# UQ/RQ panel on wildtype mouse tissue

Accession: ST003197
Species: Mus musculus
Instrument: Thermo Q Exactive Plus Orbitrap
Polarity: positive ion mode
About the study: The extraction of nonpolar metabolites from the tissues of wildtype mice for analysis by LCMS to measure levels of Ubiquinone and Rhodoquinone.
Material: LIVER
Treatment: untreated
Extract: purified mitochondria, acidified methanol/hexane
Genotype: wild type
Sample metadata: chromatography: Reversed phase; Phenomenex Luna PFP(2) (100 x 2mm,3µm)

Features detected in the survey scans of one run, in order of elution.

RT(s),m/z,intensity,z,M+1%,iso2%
288,827.669,3.5e4,-,-,-
288,889.672,3.4e4,-,-,-
288,623.992,3.4e4,2,97,-
288,782.564,3.3e4,-,-,-
288,748.543,3.2e4,-,-,-
288,719.538,3.2e4,-,-,-
288,852.624,3.2e4,-,-,-
288,705.521,3.1e4,-,-,-
288,931.691,3.0e4,-,-,-
288,628.387,3.0e4,-,-,-
288,854.693,3.0e4,-,-,-
288,754.633,3.0e4,-,-,-
288,766.681,3.0e4,-,-,-
288,973.756,2.9e4,-,-,-
288,672.513,2.8e4,-,-,-
288,771.566,2.7e4,-,-,-
288,687.562,2.5e4,-,-,-
288,646.838,2.5e4,-,-,-
288,965.706,2.4e4,-,-,-
288,623.492,2.4e4,-,-,-
288,752.644,2.4e4,-,-,-
288,602.790,2.4e4,-,-,-
288,602.385,2.3e4,-,-,-
288,987.757,2.2e4,-,-,-
288,805.594,2.2e4,-,-,-
288,733.551,2.1e4,-,-,-
288,873.664,2.1e4,-,-,-
288,716.535,2.1e4,-,-,-
288,774.445,2.1e4,-,-,-
288,655.570,1.9e4,-,-,-
288,751.627,1.9e4,-,-,-
288,862.760,1.9e4,-,-,-
288,678.480,8.4e4,-,-,-
288,828.661,7.9e4,1,74,38
288,703.543,6.8e4,-,-,-
288,677.463,5.3e4,-,-,-
288,910.722,5.1e4,-,-,-
288,843.696,5.1e4,-,-,-
288,698.603,4.8e4,-,-,-
288,688.631,4.5e4,-,-,-
